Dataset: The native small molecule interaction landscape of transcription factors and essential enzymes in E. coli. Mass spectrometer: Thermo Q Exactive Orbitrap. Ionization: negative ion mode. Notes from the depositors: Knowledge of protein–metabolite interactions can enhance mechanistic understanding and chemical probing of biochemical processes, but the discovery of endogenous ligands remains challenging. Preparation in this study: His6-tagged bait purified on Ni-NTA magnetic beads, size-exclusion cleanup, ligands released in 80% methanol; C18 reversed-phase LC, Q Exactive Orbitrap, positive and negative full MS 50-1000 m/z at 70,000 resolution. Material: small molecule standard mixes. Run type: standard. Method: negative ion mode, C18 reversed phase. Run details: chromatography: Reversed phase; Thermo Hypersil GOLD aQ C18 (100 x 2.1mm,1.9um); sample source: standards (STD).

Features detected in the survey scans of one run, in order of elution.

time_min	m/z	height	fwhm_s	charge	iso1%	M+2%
4.15	462.185	1.0e5	4	-	-	-
4.15	173.059	1.0e5	6	-	-	-
4.15	323.185	9.9e4	5	-	-	-
4.15	333.217	9.7e4	4	-	-	-
4.15	487.108	9.4e4	6	-	-	-
4.15	659.105	8.5e4	7	-	-	-
4.15	565.124	8.4e4	7	-	-	-
4.15	337.184	7.7e4	17	-	-	-
4.15	285.160	7.5e4	4	-	-	-
4.15	559.175	7.4e4	4	-	-	-
4.15	158.036	7.4e4	6	-	-	-
4.15	597.134	7.3e4	7	-	-	-
4.15	190.018	7.1e4	18	-	-	-
4.15	191.014	7.0e4	21	-	-	-
4.15	329.151	6.7e4	4	-	-	-
4.15	194.905	6.7e4	45	-	-	-
4.15	175.075	6.3e4	7	-	-	-
4.15	643.140	6.1e4	5	-	-	-
4.15	230.154	5.8e4	4	-	-	-
4.15	353.215	5.7e4	33	-	-	-
4.15	267.013	5.5e4	7	-	-	-
4.15	469.103	5.4e4	5	-	-	-
4.15	725.381	5.0e4	4	-	-	-
4.15	178.998	4.7e4	89	-	-	-
4.15	845.391	4.6e4	4	-	-	-
4.15	175.019	4.2e4	21	-	-	-
4.15	315.145	4.2e4	21	-	-	-
4.15	253.050	4.1e4	9	-	-	-
4.15	471.100	4.1e4	4	-	-	-
4.15	455.265	4.0e4	29	-	-	-
4.15	355.175	3.9e4	25	-	-	-
4.15	204.034	3.8e4	12	-	-	-
4.15	369.228	3.7e4	32	-	-	-
4.15	401.254	3.7e4	35	-	-	-
4.15	236.986	3.4e4	18	-	-	-
4.15	443.265	3.3e4	28	-	-	-
4.15	407.265	3.2e4	20	-	-	-
4.15	389.218	3.1e4	65	-	-	-
4.15	205.030	3.1e4	18	-	-	-
4.15	288.034	2.9e4	29	-	-	-
4.15	421.225	2.9e4	10	-	-	-
4.15	203.015	2.9e4	10	-	-	-
4.15	487.291	2.8e4	11	-	-	-
4.15	245.103	2.6e4	37	-	-	-
4.15	415.270	2.5e4	26	-	-	-
4.15	233.029	2.5e4	19	-	-	-
4.15	158.940	2.4e4	51	-	-	-
4.16	357.228	7.3e4	24	-	-	-
4.16	361.150	6.8e4	5	-	-	-
4.16	519.118	6.1e4	7	-	-	-
4.16	355.212	6.0e4	33	-	-	-
4.16	511.158	5.9e4	5	-	-	-
4.16	191.107	5.4e4	12	-	-	-
4.16	205.122	5.4e4	4	-	-	-
4.16	185.522	5.3e4	4	-	-	-
4.16	343.212	5.1e4	62	-	-	-
4.16	183.010	4.9e4	45	-	-	-
4.16	481.159	4.7e4	5	-	-	-
4.16	238.912	4.6e4	29	-	-	-
4.16	457.280	4.1e4	18	-	-	-
4.16	407.155	3.8e4	4	-	-	-
4.16	429.249	3.7e4	39	-	-	-
4.16	529.301	3.3e4	13	-	-	-
4.16	471.259	2.9e4	46	-	-	-
4.16	249.038	2.7e4	29	-	-	-
4.16	270.179	2.7e4	19	-	-	-
4.16	405.213	2.6e4	84	-	-	-
4.16	459.260	2.6e4	42	-	-	-
4.16	383.207	2.6e4	52	-	-	-
4.16	485.276	2.5e4	25	-	-	-
4.16	475.290	2.3e4	28	-	-	-
4.16	463.219	2.3e4	27	-	-	-
4.18	397.128	7.1e4	6	-	-	-
4.18	276.053	5.5e4	77	-	-	-
4.18	216.038	5.3e4	64	-	-	-
4.18	229.942	3.8e4	32	-	-	-
4.18	249.055	3.3e4	6	-	-	-
4.18	517.301	2.7e4	24	-	-	-
4.20	160.976	1.1e5	219	-	-	-
4.20	174.950	8.5e4	8	-	-	-
4.20	197.060	6.5e4	11	-	-	-
4.20	295.191	4.1e4	25	-	-	-
4.20	471.296	2.4e4	21	-	-	-
4.21	287.222	8.3e4	13	-	-	-
4.21	203.945	5.9e4	92	-	-	-
4.21	346.072	5.0e4	5	-	-	-
4.21	337.204	4.9e4	15	-	-	-
4.21	381.229	3.6e4	18	-	-	-
4.21	533.296	2.7e4	12	-	-	-
4.21	417.249	2.3e4	16	-	-	-
4.23	316.061	7.9e4	4	-	-	-
4.23	291.124	7.6e4	7	-	-	-
4.23	407.188	5.9e4	18	-	-	-
4.23	469.157	5.8e4	16	-	-	-
4.23	301.202	5.0e4	38	-	-	-
4.23	260.045	5.0e4	66	-	-	-
4.23	307.193	3.6e4	30	-	-	-
4.23	216.853	3.1e4	17	-	-	-
4.23	231.142	2.4e4	8	-	-	-
4.25	295.155	7.9e4	4	-	-	-
4.25	272.072	5.7e4	5	-	-	-
4.25	251.165	5.3e4	10	-	-	-
4.25	425.255	3.0e4	16	-	-	-
4.25	397.158	3.0e4	15	-	-	-
4.25	359.244	2.8e4	15	-	-	-
4.25	314.115	2.3e4	14	-	-	-
4.25	244.027	1.9e4	14	-	-	-
4.27	221.022	3.1e4	30	-	-	-
4.27	226.965	2.2e4	16	-	-	-
4.27	199.850	2.1e4	20	-	-	-
4.28	297.207	1.1e5	12	1	19	-
4.28	293.139	1.0e5	9	-	-	-
4.28	235.170	5.2e4	6	-	-	-
4.28	161.841	2.3e4	15	-	-	-
4.28	164.839	2.2e4	15	-	-	-
4.28	387.238	1.8e4	8	-	-	-
4.30	325.201	6.8e4	22	-	-	-
4.30	306.045	5.3e4	68	-	-	-
4.30	204.017	5.2e4	128	-	-	-
4.30	305.049	3.7e4	34	-	-	-
4.30	367.231	3.0e4	16	-	-	-
4.30	245.175	2.6e4	5	-	-	-
4.30	454.856	2.5e4	11	-	-	-
4.30	279.019	2.0e4	14	-	-	-
4.32	343.249	5.9e4	52	-	-	-
4.32	370.890	2.9e4	18	-	-	-
4.32	335.223	2.1e4	6	-	-	-
4.32	208.990	2.0e4	11	-	-	-
4.34	253.181	1.1e5	11	-	-	-
4.34	376.878	8.7e4	20	-	-	-
4.34	391.223	4.5e4	5	-	-	-
4.34	506.836	4.4e4	18	-	-	-
4.34	379.067	3.0e4	4	-	-	-
4.34	276.948	2.9e4	18	-	-	-
4.34	387.114	2.3e4	12	-	-	-
4.34	209.961	2.3e4	18	-	-	-
4.34	164.983	2.2e4	16	-	-	-
4.34	491.286	2.0e4	10	-	-	-
4.34	281.139	1.5e4	6	-	-	-
4.36	385.259	7.7e4	24	-	-	-
4.36	409.161	5.5e4	4	-	-	-
4.36	436.899	2.9e4	14	-	-	-
4.36	240.049	2.6e4	4	-	-	-
4.36	266.151	2.4e4	15	-	-	-
4.36	181.159	2.1e4	9	-	-	-
4.36	351.219	2.0e4	13	-	-	-
4.36	271.155	1.9e4	12	-	-	-
4.36	343.140	1.8e4	12	-	-	-
4.37	319.097	1.0e5	6	-	-	-
4.37	249.149	8.4e4	4	-	-	-
4.37	654.305	5.0e4	13	-	-	-
4.37	262.937	3.9e4	19	-	-	-
4.37	344.867	3.7e4	17	-	-	-
4.37	328.890	3.2e4	17	-	-	-
4.37	490.857	3.0e4	15	-	-	-
4.37	173.081	2.8e4	19	-	-	-
4.37	449.239	2.8e4	15	-	-	-
4.37	292.926	2.6e4	15	-	-	-
4.37	229.003	2.4e4	21	-	-	-
4.37	169.086	2.2e4	14	-	-	-
4.37	352.898	2.2e4	16	-	-	-
4.37	213.076	2.0e4	16	-	-	-
4.37	438.877	2.0e4	11	-	-	-
4.37	275.129	2.0e4	6	-	-	-
4.37	176.951	1.9e4	12	-	-	-
4.37	574.825	1.8e4	5	-	-	-
4.39	169.122	9.3e4	10	-	-	-
4.39	372.901	6.4e4	23	-	-	-
4.39	367.249	5.5e4	49	-	-	-
4.39	444.865	5.1e4	19	-	-	-
4.39	385.154	4.3e4	6	-	-	-
4.39	440.889	4.2e4	17	-	-	-
4.39	390.893	3.8e4	18	-	-	-
4.39	315.217	3.7e4	20	-	-	-
4.39	296.882	3.3e4	18	-	-	-
4.39	340.916	3.2e4	43	-	-	-
4.39	270.926	3.1e4	15	-	-	-
4.39	292.913	2.9e4	17	-	-	-
4.39	214.948	2.8e4	15	-	-	-
4.39	516.825	2.3e4	16	-	-	-
4.39	476.860	2.3e4	12	-	-	-
4.39	412.854	2.2e4	10	-	-	-
4.39	346.902	2.2e4	14	-	-	-
4.39	501.307	1.9e4	9	-	-	-
4.39	260.941	1.8e4	14	-	-	-
4.39	187.939	1.8e4	11	-	-	-
4.41	389.180	7.6e4	6	-	-	-
4.41	368.912	4.9e4	36	-	-	-
4.41	345.155	3.1e4	16	-	-	-
4.41	452.864	2.9e4	16	-	-	-
4.41	324.897	2.8e4	16	-	-	-
4.41	336.167	2.7e4	16	-	-	-
4.41	428.888	2.4e4	16	-	-	-
4.41	314.242	2.3e4	5	-	-	-
4.41	458.881	2.0e4	14	-	-	-
4.41	258.179	2.0e4	5	-	-	-
4.43	268.886	3.5e4	17	-	-	-
4.43	232.914	3.0e4	16	-	-	-
4.43	360.901	2.8e4	15	-	-	-
4.43	422.870	2.7e4	20	-	-	-
